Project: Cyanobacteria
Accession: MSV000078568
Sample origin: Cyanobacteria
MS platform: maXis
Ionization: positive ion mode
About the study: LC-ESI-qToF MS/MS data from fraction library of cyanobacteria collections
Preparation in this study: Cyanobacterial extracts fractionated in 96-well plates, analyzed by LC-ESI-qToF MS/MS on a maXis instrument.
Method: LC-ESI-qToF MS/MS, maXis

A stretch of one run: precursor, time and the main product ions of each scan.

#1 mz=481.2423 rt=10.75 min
mz;Intensity
129.991;6
211.001;6
270.280;6
316.164;5
363.382;6
434.393;6
441.298;100
442.300;24
443.301;12
445.811;6

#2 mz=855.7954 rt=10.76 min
mz;Intensity
226.952;7
242.929;3
315.156;2
438.503;18
439.508;9
441.298;100
442.303;22
443.304;3
445.228;3
853.610;3

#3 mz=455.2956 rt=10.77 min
mz;Intensity
175.023;100
195.173;46
209.079;49
218.121;58
252.885;74
353.289;40
371.169;47
422.299;44
436.381;47
453.289;88

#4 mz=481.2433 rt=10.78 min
mz;Intensity
97.103;6
226.952;5
267.118;5
415.303;4
434.230;4
439.287;5
441.296;100
442.300;23
478.321;6
479.282;6

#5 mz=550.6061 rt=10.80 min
mz;Intensity
129.060;24
130.158;82
158.964;30
243.940;36
311.260;27
341.208;25
481.259;46
508.542;100
509.552;29
543.404;30

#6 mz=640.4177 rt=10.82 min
mz;Intensity
136.112;70
265.958;40
283.264;100
284.263;33
311.294;55
360.771;34
569.312;30
637.502;38
637.971;65
638.597;46

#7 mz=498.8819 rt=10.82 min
mz;Intensity
158.963;19
226.952;100
227.957;16
362.926;26
455.313;77
456.314;38
495.560;12
496.335;24
496.829;16
497.290;13

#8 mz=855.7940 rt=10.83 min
mz;Intensity
158.964;8
226.950;21
243.944;11
438.502;45
439.502;19
440.517;8
441.295;100
442.299;21
455.317;10
853.596;8

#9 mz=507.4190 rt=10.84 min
mz;Intensity
135.003;18
256.265;30
284.292;43
300.966;17
441.295;100
441.382;17
442.298;40
504.508;19
505.287;29
505.435;40

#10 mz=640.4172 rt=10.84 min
mz;Intensity
135.005;45
283.262;100
284.262;59
286.043;47
301.227;53
311.305;70
436.945;71
620.675;47
637.970;53
638.481;50

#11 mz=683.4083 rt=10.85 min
mz;Intensity
251.138;63
370.338;80
389.065;68
401.245;63
483.784;62
611.362;66
613.331;91
680.479;77
681.505;100
681.597;71

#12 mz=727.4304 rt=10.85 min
mz;Intensity
107.969;29
226.954;71
252.874;32
320.871;46
362.925;32
441.293;29
685.430;100
686.435;36
725.407;35
725.584;27

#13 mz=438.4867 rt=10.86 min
mz;Intensity
135.003;86
186.889;91
214.249;100
242.284;64
256.324;56
300.973;74
315.150;64
315.180;57
371.158;98
392.954;57

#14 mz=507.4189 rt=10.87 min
mz;Intensity
158.146;16
165.013;17
237.168;21
256.267;30
284.297;46
439.152;19
441.298;100
442.298;44
492.468;24
505.324;38

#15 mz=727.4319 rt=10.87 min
mz;Intensity
158.963;86
227.961;60
362.925;55
379.911;66
430.897;66
498.897;60
661.942;55
685.429;100
686.430;70
725.505;76

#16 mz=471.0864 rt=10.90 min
mz;Intensity
116.050;29
127.152;35
129.986;36
172.115;42
184.889;47
265.965;53
468.803;29
469.257;39
469.291;46
469.390;100

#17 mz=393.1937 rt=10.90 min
mz;Intensity
149.024;76
158.965;81
183.185;100
190.895;72
226.946;98
258.956;72
266.277;72
269.870;97
390.259;95
390.370;97

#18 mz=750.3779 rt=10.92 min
mz;Intensity
226.949;3
447.903;2
521.223;3
693.350;5
709.380;100
710.382;47
711.379;57
712.381;20
713.390;5
746.849;2

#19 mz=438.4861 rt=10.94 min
mz;Intensity
192.137;63
214.257;80
215.255;59
226.965;66
242.281;100
270.331;59
297.151;57
300.961;56
302.977;56
436.202;56

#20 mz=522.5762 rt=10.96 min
mz;Intensity
270.318;71
271.320;14
284.911;15
287.979;15
320.862;20
390.277;16
409.791;14
455.313;100
456.320;29
519.343;22

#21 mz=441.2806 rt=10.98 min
mz;Intensity
158.964;2
315.155;3
372.172;2
438.240;6
438.505;100
439.243;3
439.508;65

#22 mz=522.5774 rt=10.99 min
mz;Intensity
102.096;21
243.087;21
252.998;21
268.298;31
270.314;67
390.859;21
455.313;100
456.317;31
519.324;27
520.323;32

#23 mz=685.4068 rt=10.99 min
mz;Intensity
158.964;12
226.955;19
243.936;11
257.100;14
265.969;11
283.274;11
447.901;15
608.873;10
683.436;100
683.554;22

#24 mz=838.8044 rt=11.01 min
mz;Intensity
158.967;15
226.952;100
362.926;18
411.258;15
430.912;22
430.969;11
498.909;16
566.886;31
634.873;13
702.867;14

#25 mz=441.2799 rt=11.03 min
mz;Intensity
202.913;2
315.158;4
371.159;8
419.878;2
437.238;2
438.235;3
438.460;3
438.503;100
439.241;3
439.507;64

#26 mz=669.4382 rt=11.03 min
mz;Intensity
158.965;74
226.951;80
265.963;40
283.266;100
311.293;40
312.298;51
313.297;49
362.927;61
430.909;40
667.591;45

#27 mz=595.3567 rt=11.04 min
mz;Intensity
226.955;94
325.068;36
388.862;31
392.879;31
456.314;40
525.284;100
526.339;40
592.392;37
593.378;44
593.544;43

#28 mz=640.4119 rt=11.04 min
mz;Intensity
97.074;45
163.112;48
226.954;65
270.280;45
283.265;88
284.272;100
430.914;70
461.398;47
607.399;71
638.677;76

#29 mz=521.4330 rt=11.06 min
mz;Intensity
388.854;30
417.362;20
441.296;34
442.291;22
455.318;100
456.309;36
492.552;18
518.329;38
518.836;28
519.336;32

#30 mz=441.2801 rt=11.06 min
mz;Intensity
265.969;4
271.318;4
311.299;6
315.106;5
348.173;4
395.471;5
399.077;4
438.246;9
438.503;100
439.508;74

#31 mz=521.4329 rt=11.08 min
mz;Intensity
270.317;66
320.864;24
385.183;30
441.301;27
441.983;27
455.316;100
517.774;26
518.526;27
519.304;46
519.343;44

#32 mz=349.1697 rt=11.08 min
mz;Intensity
129.985;61
160.134;68
185.117;53
202.143;63
217.100;56
286.172;72
331.287;71
347.170;53
347.256;100
347.669;54

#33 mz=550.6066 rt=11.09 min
mz;Intensity
130.158;87
150.124;50
293.180;31
358.283;42
379.226;30
508.474;34
508.553;100
510.608;31
547.507;40
548.513;75

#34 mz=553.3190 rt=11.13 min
mz;Intensity
421.259;5
441.213;13
442.218;7
497.279;100
498.284;24
499.293;7
510.580;5
550.631;20
551.355;35
551.632;10

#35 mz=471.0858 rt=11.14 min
mz;Intensity
116.056;19
158.969;12
172.114;25
175.037;10
200.956;21
226.949;20
265.963;10
337.139;11
469.328;100
469.386;23

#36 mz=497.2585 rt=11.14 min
mz;Intensity
158.963;18
226.953;100
294.943;12
362.924;20
427.272;13
455.137;16
455.314;60
456.319;36
494.567;38
495.565;11

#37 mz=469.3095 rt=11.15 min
mz;Intensity
116.050;91
128.142;66
172.114;59
226.951;43
265.963;100
286.035;34
466.307;44
466.818;53
467.261;42
467.375;35

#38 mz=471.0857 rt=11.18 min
mz;Intensity
116.052;9
158.966;5
172.115;10
173.118;5
195.065;4
226.952;7
265.965;13
468.306;4
469.252;6
469.328;100

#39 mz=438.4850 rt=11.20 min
mz;Intensity
214.251;31
236.000;31
252.061;34
300.992;37
302.220;32
315.150;31
328.115;31
371.162;100
435.286;35
436.168;41

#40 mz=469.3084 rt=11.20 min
mz;Intensity
116.053;96
172.117;50
177.014;32
189.124;40
226.949;60
265.962;94
286.031;32
288.804;33
399.221;32
466.820;100

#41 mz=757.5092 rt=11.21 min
mz;Intensity
226.953;100
441.298;46
488.882;42
686.181;37
691.974;36
712.385;41
713.391;92
755.457;80
755.543;36
755.819;63

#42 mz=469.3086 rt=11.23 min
mz;Intensity
95.084;34
116.056;68
172.117;73
226.952;100
265.962;65
286.035;34
466.321;75
467.098;38
467.206;38
467.321;62

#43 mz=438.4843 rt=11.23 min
mz;Intensity
153.131;78
167.006;54
214.254;57
253.881;59
254.881;53
315.152;72
357.162;69
371.162;100
390.860;55
435.285;57

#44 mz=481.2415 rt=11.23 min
mz;Intensity
140.146;17
371.194;18
385.821;16
441.298;100
442.300;45
443.300;17
463.407;24
479.248;22
479.441;35
479.542;18

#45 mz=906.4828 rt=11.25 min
mz;Intensity
158.965;13
226.951;100
294.940;16
362.925;35
455.318;16
498.903;15
634.879;27
770.853;25
903.565;58
904.576;17

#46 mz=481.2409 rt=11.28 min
mz;Intensity
158.968;19
226.955;18
266.109;17
275.174;17
441.297;100
442.168;16
442.295;54
446.274;16
479.249;37
479.335;17

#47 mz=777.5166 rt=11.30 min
mz;Intensity
158.964;100
182.086;39
214.152;50
440.968;40
455.354;39
504.936;44
583.885;43
721.617;44
774.879;82
775.886;39

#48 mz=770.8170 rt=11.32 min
mz;Intensity
158.967;35
226.952;100
430.913;86
498.903;56
499.907;20
566.885;36
634.880;39
635.509;19
767.540;27
768.542;20

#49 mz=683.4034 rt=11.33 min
mz;Intensity
130.167;71
220.143;62
226.955;100
227.173;62
243.168;59
271.083;63
529.808;72
550.482;84
680.467;67
681.602;71

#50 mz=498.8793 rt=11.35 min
mz;Intensity
158.966;6
226.951;100
294.943;6
362.926;20
430.916;5
455.127;6
455.311;22
456.317;6
496.336;10
497.249;6

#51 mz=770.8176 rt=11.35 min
mz;Intensity
108.097;14
158.964;18
226.951;100
227.201;14
227.954;17
362.925;25
377.191;12
430.914;45
469.324;12
498.901;47

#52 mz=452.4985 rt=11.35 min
mz;Intensity
136.115;85
188.987;78
234.038;78
315.029;72
329.096;90
407.844;83
420.234;100
449.352;81
449.385;74
450.462;76

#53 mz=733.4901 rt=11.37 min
mz;Intensity
158.963;25
226.952;69
430.911;100
464.891;21
498.896;28
592.833;20
608.367;28
698.479;27
729.463;31
729.561;45

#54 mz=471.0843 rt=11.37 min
mz;Intensity
116.054;16
172.114;27
199.228;12
226.952;16
265.963;34
286.034;20
469.292;32
469.328;100
469.384;14
469.431;12

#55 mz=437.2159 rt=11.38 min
mz;Intensity
188.995;28
260.018;39
349.180;33
371.166;31
375.268;31
402.767;33
418.282;30
434.288;86
435.225;33
435.291;100

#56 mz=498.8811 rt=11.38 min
mz;Intensity
158.966;22
226.951;100
227.956;13
294.936;20
362.928;26
388.855;15
455.107;11
455.317;13
497.229;14
497.326;20

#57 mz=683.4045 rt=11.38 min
mz;Intensity
147.085;60
226.952;100
265.181;61
330.241;62
340.904;60
362.926;60
413.861;60
566.885;82
613.343;67
650.438;59

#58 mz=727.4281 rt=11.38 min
mz;Intensity
77.960;30
225.197;25
226.953;100
227.200;86
453.898;39
464.906;38
592.805;41
685.437;85
686.436;33
723.455;27

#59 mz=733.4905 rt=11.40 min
mz;Intensity
200.952;23
226.952;100
294.935;44
362.926;36
430.910;51
498.896;30
566.871;31
698.481;25
698.982;29
731.413;28

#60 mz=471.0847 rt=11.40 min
mz;Intensity
116.055;41
171.003;25
172.117;37
173.121;41
266.966;18
267.975;19
458.748;19
468.802;18
469.325;100
469.383;44

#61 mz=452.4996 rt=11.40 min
mz;Intensity
157.099;66
189.093;68
239.270;62
303.193;59
320.004;71
409.315;67
449.356;71
450.221;62
450.275;100
450.367;70

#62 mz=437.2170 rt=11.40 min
mz;Intensity
184.887;39
226.951;21
252.867;20
304.119;25
310.976;23
371.160;65
374.262;53
434.284;100
435.227;24
435.296;39

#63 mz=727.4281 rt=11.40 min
mz;Intensity
158.966;46
174.994;38
226.949;51
227.203;81
320.857;39
388.847;37
564.235;41
576.396;44
685.437;100
686.440;39

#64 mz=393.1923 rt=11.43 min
mz;Intensity
149.019;41
158.964;100
172.109;44
221.106;45
226.949;67
329.236;38
332.215;38
361.238;40
374.262;37
381.905;37

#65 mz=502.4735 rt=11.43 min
mz;Intensity
125.108;38
151.040;40
226.950;85
252.889;46
265.962;40
321.854;45
369.152;41
399.240;68
437.238;100
438.228;56

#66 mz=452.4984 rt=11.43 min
mz;Intensity
228.268;53
228.960;56
301.141;100
317.946;57
329.142;56
385.232;60
413.303;62
449.365;59
449.469;62
450.365;67

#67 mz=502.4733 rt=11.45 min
mz;Intensity
226.954;75
227.953;56
247.209;31
320.864;37
333.119;33
374.263;41
421.230;31
437.227;100
438.224;31
456.828;33

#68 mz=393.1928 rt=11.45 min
mz;Intensity
149.019;68
158.964;44
226.947;63
243.956;41
311.935;46
328.911;39
350.260;41
390.255;100
391.213;48
391.277;39

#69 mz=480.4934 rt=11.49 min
mz;Intensity
228.235;17
256.265;90
257.271;18
284.299;22
399.324;15
441.296;100
442.299;25
477.278;16
477.311;14
477.476;14

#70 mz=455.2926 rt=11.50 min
mz;Intensity
136.120;13
151.131;14
177.094;13
187.039;13
352.282;11
371.167;19
373.247;12
452.520;100
453.219;12
453.523;78

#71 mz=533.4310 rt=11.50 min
mz;Intensity
122.094;57
150.125;83
226.952;72
259.922;56
268.292;62
352.358;65
469.347;60
472.399;56
498.325;73
531.387;100

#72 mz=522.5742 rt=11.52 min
mz;Intensity
157.127;8
184.910;12
256.291;8
455.365;12
456.178;10
480.565;100
481.569;38
520.383;10
520.557;9
520.607;8

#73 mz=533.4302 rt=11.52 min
mz;Intensity
190.994;66
226.975;92
331.959;51
353.413;52
362.978;53
398.407;100
456.382;53
512.848;65
530.598;72
531.409;95

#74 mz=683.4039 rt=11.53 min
mz;Intensity
226.977;100
243.204;38
256.999;36
267.045;45
284.305;47
325.101;37
342.049;36
429.139;65
430.959;41
495.326;56

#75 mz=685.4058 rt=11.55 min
mz;Intensity
122.110;18
185.153;18
226.980;36
429.130;20
430.124;23
432.137;21
447.951;25
682.522;18
682.691;20
683.506;100

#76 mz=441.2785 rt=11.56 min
mz;Intensity
226.951;32
351.707;21
371.165;46
420.467;21
437.237;69
438.236;73
438.503;100
439.144;24
439.236;20
439.507;93

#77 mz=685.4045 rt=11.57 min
mz;Intensity
221.083;16
226.952;52
263.169;14
273.967;18
275.111;16
282.073;17
379.908;15
429.093;27
641.124;14
683.435;100

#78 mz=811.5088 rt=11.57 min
mz;Intensity
150.127;100
226.951;38
265.953;24
362.941;20
420.912;22
457.807;22
605.886;22
699.416;24
809.586;22
809.767;24

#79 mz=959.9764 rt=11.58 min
mz;Intensity
158.966;17
226.952;35
254.287;12
265.964;12
362.926;12
480.514;100
481.518;28
558.973;12
591.268;15
592.258;12

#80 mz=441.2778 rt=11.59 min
mz;Intensity
165.062;33
238.126;26
304.998;28
371.164;31
377.241;28
380.413;28
438.507;55
439.236;37
439.338;27
439.508;100

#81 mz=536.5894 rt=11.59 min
mz;Intensity
150.127;42
203.121;59
254.279;63
265.962;78
480.505;52
492.557;100
493.567;66
533.364;64
533.451;70
534.572;78

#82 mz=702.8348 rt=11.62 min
mz;Intensity
158.964;47
226.949;100
265.962;12
294.940;11
362.929;33
430.913;60
498.897;30
698.986;13
699.484;26
700.396;14

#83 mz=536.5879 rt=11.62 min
mz;Intensity
226.956;96
265.962;100
284.331;67
380.421;49
401.955;56
468.126;47
492.544;47
517.470;62
534.569;55
534.587;51

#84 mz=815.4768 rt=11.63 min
mz;Intensity
150.125;100
226.954;59
270.978;44
294.936;42
430.911;52
447.910;58
469.936;47
507.321;47
515.896;47
812.537;44

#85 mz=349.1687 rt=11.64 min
mz;Intensity
103.015;67
129.987;51
197.980;78
212.217;57
246.156;71
291.193;49
346.237;29
347.109;46
347.206;42
347.244;100

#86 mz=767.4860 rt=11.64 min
mz;Intensity
158.963;25
226.951;100
430.913;33
463.300;41
498.904;60
543.269;35
544.273;15
566.887;22
634.868;17
655.397;49

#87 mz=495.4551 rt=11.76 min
mz;Intensity
113.139;11
193.124;12
226.951;100
256.266;11
294.942;17
362.922;31
429.169;11
455.313;23
487.803;11
493.457;38

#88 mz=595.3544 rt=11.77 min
mz;Intensity
226.949;88
296.332;100
315.170;71
464.516;86
495.569;74
508.401;68
525.285;67
526.288;97
538.591;74
592.613;93

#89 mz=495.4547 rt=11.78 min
mz;Intensity
150.129;9
158.962;25
226.951;76
242.251;10
294.935;14
362.925;13
455.317;26
492.297;10
493.309;10
493.457;100

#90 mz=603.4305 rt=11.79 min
mz;Intensity
136.111;9
220.119;5
226.953;6
243.945;5
469.921;7
535.468;100
536.469;46
537.474;6
600.374;5
601.464;14

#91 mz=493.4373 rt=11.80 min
mz;Intensity
226.950;50
305.322;43
329.343;40
352.903;41
455.313;64
456.317;66
464.532;41
490.539;44
491.300;100
491.385;68

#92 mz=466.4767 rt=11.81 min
mz;Intensity
228.233;34
265.964;33
270.281;55
362.925;27
380.388;27
422.475;39
463.279;100
463.778;47
464.302;34
464.482;42

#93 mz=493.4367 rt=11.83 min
mz;Intensity
178.118;38
252.874;35
270.278;37
271.864;38
284.292;40
311.354;40
455.122;45
455.314;100
456.314;45
491.297;65

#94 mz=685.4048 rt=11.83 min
mz;Intensity
129.990;9
149.042;9
226.952;11
311.290;10
312.932;8
331.242;8
379.917;10
525.284;9
648.879;10
683.432;100

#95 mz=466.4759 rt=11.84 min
mz;Intensity
129.985;29
130.128;33
150.130;26
158.963;47
242.249;65
265.959;36
463.299;39
463.776;100
464.480;39
464.514;49

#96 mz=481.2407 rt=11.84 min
mz;Intensity
164.042;14
232.080;16
268.299;15
338.386;18
434.316;15
441.298;100
442.300;17
443.314;21
448.279;18
479.294;15

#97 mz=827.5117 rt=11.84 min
mz;Intensity
147.068;50
150.126;100
226.954;65
243.938;52
337.145;51
383.246;50
414.264;48
430.919;56
823.554;69
825.564;73

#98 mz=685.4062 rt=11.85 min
mz;Intensity
226.954;25
294.934;15
362.927;9
379.911;8
430.914;12
447.920;11
619.528;11
664.472;9
682.408;9
683.434;100

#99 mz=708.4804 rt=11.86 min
mz;Intensity
226.952;22
439.202;34
495.266;100
496.267;50
551.331;57
552.328;36
607.393;24
663.450;51
664.450;29
665.464;16

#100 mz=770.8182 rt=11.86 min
mz;Intensity
108.081;44
158.965;51
226.952;100
227.955;16
362.926;23
430.914;64
498.900;31
566.884;16
566.913;21
634.878;16
